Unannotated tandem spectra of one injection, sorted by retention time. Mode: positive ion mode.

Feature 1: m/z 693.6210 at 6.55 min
184.8905;8
329.2069;8
398.7393;8
455.1666;8
468.8540;9
473.1628;8
487.7488;10
494.9287;7
525.3229;7
584.3159;11
591.3619;9
609.9689;9
639.4916;9
658.5829;10
676.6176;10
690.5710;9
691.4803;14
693.6162;100

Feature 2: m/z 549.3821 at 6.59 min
96.9245;15
101.0682;27
239.2311;28
278.7984;17
298.3499;41
350.1976;20
360.9374;20
393.1067;26
394.9695;24
402.3139;20
415.9081;21
417.1856;23
442.8849;20
506.9460;20
545.9866;24
546.1434;25
546.9623;17
549.3778;100

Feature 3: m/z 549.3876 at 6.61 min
82.9459;24
184.8851;21
190.9065;24
190.9646;23
231.0385;22
291.2324;22
296.1163;20
298.3448;48
313.1244;24
314.9139;17
359.2197;17
381.3583;18
398.8718;23
438.2036;18
439.0523;19
460.8107;21
523.9676;22
549.3813;100

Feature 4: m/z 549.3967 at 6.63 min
80.9479;43
172.0434;61
179.0654;75
190.9060;64
192.9462;50
198.8488;82
206.8688;50
234.1108;43
235.9710;68
295.2627;48
298.3550;100
387.1474;80
461.8490;46
495.2207;57
504.9820;54
537.3906;55
547.3384;71
549.3917;93

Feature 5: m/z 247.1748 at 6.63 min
80.9475;12
124.0871;100
125.0929;5
163.9622;3
164.9559;4
180.9788;3
189.1167;4
191.0335;4
206.1417;6
223.9506;5

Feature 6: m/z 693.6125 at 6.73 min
80.9489;13
180.9524;8
208.8902;8
252.8053;7
277.1511;7
334.8426;6
359.1910;12
399.1624;6
422.9134;5
449.8360;6
456.8427;6
540.9448;6
549.3517;6
636.1496;6
675.6037;13
676.5950;6
691.5168;9
693.6161;100

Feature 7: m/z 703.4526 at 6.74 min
82.9430;11
107.9665;10
178.0142;10
194.0871;10
206.0252;11
211.0001;12
277.9825;9
300.1255;10
322.8012;10
326.8689;10
371.1060;16
413.8858;11
532.6726;10
561.1881;11
644.0260;15
644.4838;10
701.4386;18
703.4565;100

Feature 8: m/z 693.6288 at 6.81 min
80.9510;50
107.9723;38
222.1340;38
248.9553;32
281.1624;38
284.8080;33
285.8303;32
377.7296;40
414.0825;35
419.2231;32
439.3210;50
467.3072;34
473.1816;37
476.7486;38
607.9214;34
675.5891;36
675.7707;39
676.6193;100

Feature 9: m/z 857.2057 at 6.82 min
80.9513;5
146.9818;4
225.0632;4
283.8300;4
307.9749;4
343.9241;4
357.0702;6
405.0869;4
502.8042;4
559.6360;4
656.5242;5
685.4324;7
693.3945;4
839.8074;5
845.4240;4
854.7290;5
855.2056;100
857.2071;53

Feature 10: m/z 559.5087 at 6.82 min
117.9632;98
175.0313;63
178.9679;63
187.9971;93
191.0354;77
256.8241;98
305.0402;67
318.9816;67
390.6906;65
391.0424;70
391.0895;74
394.8941;74
450.0515;95
454.1066;91
498.9362;84
512.7996;74
526.9452;100
551.9493;81

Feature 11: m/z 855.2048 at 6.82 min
297.0750;4
298.0862;4
341.0197;5
355.0674;15
356.0673;5
357.0667;7
371.0981;8
372.0941;11
373.0966;14
431.0821;6
432.0893;4
446.1142;10
447.1210;5
449.2129;4
460.9587;4
567.4802;4
587.5504;4
855.2065;100

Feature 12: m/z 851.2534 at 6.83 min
239.0927;12
281.0517;22
285.0035;12
341.0116;11
355.0675;44
356.0698;23
357.0730;22
358.0686;11
359.0290;20
371.1046;100
372.1055;34
373.0952;27
429.0893;31
430.0903;12
431.0905;11
445.1346;24
447.1210;24
503.1115;22

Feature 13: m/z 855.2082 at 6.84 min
223.0614;3
298.0877;4
299.0570;2
300.0590;2
355.0679;8
356.0706;6
357.0681;4
359.0298;2
361.0217;2
371.1011;6
372.1020;7
373.1006;7
431.0868;4
445.1178;4
446.1147;3
447.1165;4
579.1177;2
855.2080;100

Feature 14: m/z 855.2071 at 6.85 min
223.0594;4
225.0613;4
266.9910;3
297.0994;4
300.0619;4
341.0140;6
355.0702;5
357.0629;3
359.0292;6
371.0978;12
372.0994;10
373.0953;5
429.0857;8
431.0882;3
505.1211;3
813.0421;3
852.2651;3
855.2087;100

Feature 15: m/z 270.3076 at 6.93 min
81.0709;47
82.9471;37
83.0862;38
132.9908;53
135.0047;72
153.0120;41
156.9901;100
161.9827;40
230.1339;47
255.1597;82
255.2543;34

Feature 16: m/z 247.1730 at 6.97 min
80.9395;6
117.9586;7
124.0851;100
125.0909;22
134.9651;7
148.0857;20
151.0731;7
181.9713;8
189.1139;10
235.8893;9

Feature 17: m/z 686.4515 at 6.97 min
123.9412;21
173.0802;30
245.9944;24
258.8103;22
258.9579;22
275.1938;20
288.8351;23
315.7814;22
315.9927;22
317.2051;55
318.2032;27
336.2181;21
351.1729;21
374.8082;20
400.8473;24
627.6068;24
683.4323;34
686.4450;100

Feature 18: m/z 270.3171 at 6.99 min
87.9778;9
111.1176;6
153.0301;9
187.2154;7
200.8597;5
254.2505;13
270.3200;100

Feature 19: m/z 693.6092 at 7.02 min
180.8985;100
216.9201;47
226.9569;60
283.8414;90
311.9329;60
313.9958;53
363.7973;53
373.2223;53
402.9557;50
403.8708;47
439.2573;79
439.8449;51
454.9745;56
457.2911;63
566.0807;59
675.6036;91
676.5927;71
677.6291;96

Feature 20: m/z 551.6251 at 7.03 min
222.1191;6
247.9173;5
272.9617;7
286.8536;8
296.3479;8
298.3507;12
299.3481;5
345.1620;5
380.7483;5
380.8534;5
400.6693;5
452.8830;6
465.5216;6
496.2160;5
521.7657;7
531.0405;7
549.5380;7
551.6321;100

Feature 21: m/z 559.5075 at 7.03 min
135.0045;10
139.9550;9
205.0419;7
206.8898;8
215.1325;11
216.9241;16
226.9535;12
284.9108;8
330.8424;13
377.8715;9
395.9812;8
438.2111;9
510.9070;8
513.9426;8
518.9834;19
521.9944;13
557.4435;7
559.5092;100

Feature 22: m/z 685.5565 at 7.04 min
133.0621;21
162.0829;15
196.8673;19
203.0278;15
273.1158;16
311.2890;15
317.2169;15
331.1005;15
365.8548;16
405.0717;21
444.9639;15
474.9937;15
550.9958;14
557.2943;15
598.9496;19
659.0385;15
683.4323;15
685.5541;100

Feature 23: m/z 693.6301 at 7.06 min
198.0277;68
207.9669;52
224.0277;68
270.8613;63
298.2571;50
317.0741;56
318.9063;50
334.9048;56
382.9842;63
393.8221;52
409.9725;53
430.2632;53
525.9667;69
538.5330;61
663.3882;60
675.5995;100
690.4711;79
691.4539;94

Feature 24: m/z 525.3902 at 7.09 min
80.9485;20
98.9182;7
135.0017;8
194.0059;11
210.0714;8
216.9106;7
258.2375;8
259.1589;7
306.8165;9
335.8999;7
370.1873;9
465.2352;8
486.9953;8
522.5290;11
522.6036;43
523.4003;9
523.6094;18
525.3936;100

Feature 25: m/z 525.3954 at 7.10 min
82.9445;14
139.0387;15
158.9643;14
188.9285;9
216.9266;12
240.9669;10
254.8176;9
271.3159;13
284.8985;9
332.1161;11
337.1914;9
352.8044;10
375.9642;12
396.9917;11
522.2386;9
522.5992;71
523.5975;56
525.3903;100

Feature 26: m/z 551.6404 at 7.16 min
93.0732;8
136.0517;6
158.9849;8
184.8925;9
191.0253;6
208.8921;5
215.1420;7
242.8493;7
275.9316;7
281.2626;7
298.3431;10
309.2047;10
309.2790;5
322.7992;5
381.2816;6
418.0433;6
511.2850;7
551.6340;100

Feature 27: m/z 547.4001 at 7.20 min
80.9489;55
134.9631;32
142.9399;33
211.0124;33
212.1171;29
283.8421;30
297.9875;39
299.3464;31
305.1421;100
310.0263;40
323.1503;42
357.2005;30
416.0771;28
425.9516;32
432.4804;28
484.9700;29
491.3290;32
500.2276;37

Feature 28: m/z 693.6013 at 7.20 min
115.0762;42
133.9819;44
175.0356;47
196.8627;56
221.1327;38
254.8239;44
326.9813;42
335.8810;44
354.8334;43
432.8024;60
439.3109;37
440.2921;40
488.8728;42
532.8597;38
551.3320;49
675.5934;100
676.6006;68
681.3512;42

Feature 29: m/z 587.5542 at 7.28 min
80.9489;9
214.0727;12
216.9173;8
254.8254;8
299.0894;10
346.9267;8
370.8605;8
382.9995;11
386.9802;11
392.7930;10
439.3769;10
457.3258;9
497.7155;11
499.8981;10
520.2452;8
543.9526;9
553.4142;8
587.5461;100

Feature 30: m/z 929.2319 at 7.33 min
177.8205;6
208.0184;7
216.9244;7
222.0574;6
269.0298;7
281.0486;14
282.0426;6
291.8650;7
355.0777;16
372.0967;7
403.7612;6
445.1198;7
579.2755;8
590.8397;7
598.6719;8
613.8500;8
718.8881;9
929.2246;100

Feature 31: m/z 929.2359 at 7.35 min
140.9003;54
209.0455;55
218.9108;48
226.9640;54
282.0496;77
286.9874;48
291.0413;54
360.0291;51
372.0955;100
375.8430;57
381.8317;49
387.9059;59
426.0054;57
431.0915;90
439.1942;51
447.1217;81
595.6834;54
787.4641;49

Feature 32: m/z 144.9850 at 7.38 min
121.9647;100
123.9648;11
131.9625;21
144.9823;31

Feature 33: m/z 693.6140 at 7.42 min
184.8864;12
216.9252;21
222.8750;12
226.9498;10
340.9005;10
370.9278;13
379.2823;13
395.8119;10
491.9350;12
555.9466;11
569.0706;15
639.3948;11
675.6035;27
677.6057;16
686.1923;17
690.5314;13
691.5192;11
693.6133;100

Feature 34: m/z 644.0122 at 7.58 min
188.9222;9
214.9178;6
220.9369;6
224.8954;5
227.9958;9
249.9061;6
278.8449;8
290.9172;7
292.9632;5
306.9181;6
489.7391;10
498.7281;5
500.7631;5
586.3167;6
586.8812;9
613.6871;6
623.7612;4
644.0095;100

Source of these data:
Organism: Homo sapiens
Mass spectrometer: maXis
Preparation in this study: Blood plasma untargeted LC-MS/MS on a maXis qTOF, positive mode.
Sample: time: 480 min after dosing; method: LC-MS/MS positive mode maXis; treatment: probe drugs (omeprazole, dextromethorphan, caffeine, midazolam); clinical group: before antibiotics; material: blood plasma
Dataset: INN - Drug Metabolism Blood
